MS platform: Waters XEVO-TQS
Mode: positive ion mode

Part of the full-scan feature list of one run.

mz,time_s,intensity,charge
117.461,194,3.0e6,-
226.846,194,2.7e6,-
279.074,195,4.7e6,-
149.272,195,4.6e6,-
143.703,195,4.2e6,-
226.974,195,3.8e6,-
140.951,195,3.4e6,-
128.086,195,3.4e6,-
191.067,195,3.3e6,-
130.070,195,2.9e6,-
194.076,195,2.8e6,-
193.435,195,2.4e6,-
176.538,196,5.1e6,-
97.684,196,5.0e6,-
60.945,196,4.2e6,-
60.881,196,3.4e6,-
143.832,196,3.2e6,-
116.373,198,4.4e6,-
115.989,198,3.7e6,-
134.103,198,3.7e6,-
127.702,198,3.5e6,-
191.131,198,3.5e6,-
184.283,198,3.5e6,-
140.759,198,3.1e6,-
129.814,199,4.4e6,-
60.689,199,3.5e6,-
55.888,199,3.4e6,-
278.562,199,3.0e6,-
123.926,200,4.5e6,-
161.369,200,3.9e6,-
133.719,200,3.9e6,-
149.592,200,3.6e6,-
99.732,200,3.2e6,-
177.306,200,3.0e6,-
103.764,200,2.7e6,-
194.140,200,2.4e6,-
300.516,201,4.2e6,-
123.670,201,3.9e6,-
124.054,201,3.9e6,-
100.052,201,3.5e6,-
97.556,201,3.5e6,-
226.654,201,3.1e6,-
193.307,201,3.1e6,-
156.825,201,2.9e6,-
282.659,202,4.1e6,-
282.915,202,3.7e6,-
112.981,202,2.6e6,-
300.644,203,5.0e6,-
95.380,203,3.9e6,-
194.204,203,3.3e6,-
87.379,203,3.3e6,-
121.366,204,4.5e6,-
278.690,204,3.9e6,-
199.900,205,5.5e6,-
96.404,205,4.8e6,-
301.092,205,4.1e6,-
123.606,205,4.0e6,-
147.864,205,3.3e6,-
177.242,206,4.4e6,-
133.975,206,4.3e6,-
117.589,206,4.3e6,-
123.734,206,4.3e6,-
128.150,206,4.0e6,-
133.655,206,3.3e6,-
118.165,207,3.7e6,-
279.074,207,3.3e6,-
100.180,207,3.2e6,-
124.182,208,4.7e6,-
98.388,208,4.6e6,-
117.909,208,4.6e6,-
282.979,208,4.5e6,-
144.472,208,4.1e6,-
127.830,208,3.9e6,-
176.474,208,3.3e6,-
283.043,208,3.2e6,-
176.538,209,4.9e6,-
127.958,209,4.8e6,-
279.010,209,4.4e6,-
115.925,209,4.2e6,-
278.882,209,3.9e6,-
150.104,209,3.1e6,-
199.004,209,2.8e6,-
300.836,210,4.7e6,-
117.845,210,4.6e6,-
99.988,210,4.5e6,-
127.574,210,3.9e6,-
118.229,210,3.6e6,-
227.166,210,3.6e6,-
59.345,210,3.2e6,-
118.293,210,3.0e6,-
150.232,211,3.8e6,-
193.628,211,3.6e6,-
149.912,211,3.5e6,-
97.620,212,4.4e6,-
162.265,212,3.3e6,-
84.883,212,3.2e6,-
115.733,212,2.8e6,-
200.028,213,5.6e6,-
301.156,213,4.8e6,-
301.028,213,4.5e6,-
143.511,213,4.1e6,-
278.754,213,3.8e6,-
129.814,213,3.6e6,-
140.759,213,2.9e6,-
140.823,213,2.8e6,-
130.006,214,3.6e6,-
130.070,214,3.6e6,-
143.832,214,3.2e6,-
129.750,215,3.7e6,-
164.313,215,3.5e6,-
140.631,215,3.4e6,-
200.156,216,4.7e6,-
142.231,216,4.2e6,-
142.551,216,4.2e6,-
98.196,216,3.7e6,-
104.020,216,3.2e6,-
98.260,216,3.0e6,-
115.861,217,3.9e6,-
149.656,217,3.6e6,-
143.255,217,3.5e6,-
129.942,217,3.4e6,-
227.038,217,3.4e6,-
116.053,217,3.0e6,-
84.819,217,3.0e6,-
194.140,218,3.2e6,-
157.017,218,3.2e6,-
149.528,219,3.6e6,-
58.449,219,3.4e6,-
282.787,220,4.9e6,-
143.960,220,4.6e6,-
61.073,220,4.1e6,-
200.220,220,3.9e6,-
143.191,220,3.6e6,-
278.562,220,3.0e6,-
117.717,221,4.9e6,-
283.107,221,4.8e6,-
141.463,221,4.6e6,-
226.974,221,4.2e6,-
282.851,221,4.2e6,-
140.951,221,4.0e6,-
141.399,221,4.0e6,-
198.940,221,3.2e6,-
199.516,222,4.3e6,-
117.653,222,3.7e6,-
60.881,222,3.4e6,-
143.703,222,3.4e6,-
129.622,222,3.1e6,-
102.164,222,2.9e6,-
282.915,223,5.8e6,-
227.166,223,3.9e6,-
150.104,223,3.6e6,-
98.324,224,4.1e6,-
140.375,224,3.3e6,-
148.120,224,2.6e6,-
142.999,225,5.9e6,-
199.964,225,5.7e6,-
143.896,225,3.8e6,-
191.195,225,3.8e6,-
145.304,225,3.5e6,-
124.118,226,4.6e6,-
134.039,226,3.7e6,-
115.989,226,3.4e6,-
60.753,226,3.3e6,-
55.888,226,2.7e6,-
191.323,227,7.9e6,-
190.939,227,4.3e6,-
99.284,227,3.1e6,-
300.964,228,5.1e6,-
301.028,228,4.9e6,-
142.679,228,4.8e6,-
130.070,228,4.1e6,-
87.379,228,4.1e6,-
144.024,228,4.0e6,-
283.043,229,4.7e6,-
159.193,229,4.6e6,-
193.755,229,4.0e6,-
278.626,229,3.7e6,-
279.074,229,3.3e6,-
144.088,229,3.0e6,-
157.337,230,4.6e6,-
85.011,230,4.1e6,-
149.784,230,3.9e6,-
121.366,230,3.4e6,-
59.345,231,4.3e6,-
97.620,231,4.1e6,-
129.942,231,3.9e6,-
99.732,231,3.9e6,-
112.853,231,3.7e6,-
193.691,231,3.6e6,-
130.198,231,3.6e6,-
282.851,231,3.4e6,-
227.358,231,3.2e6,-
176.474,231,2.7e6,-
123.542,233,4.1e6,-
99.988,233,3.3e6,-
148.056,233,2.8e6,-
300.772,234,4.6e6,-
156.953,234,4.1e6,-
127.574,234,3.8e6,-
300.708,234,3.8e6,-
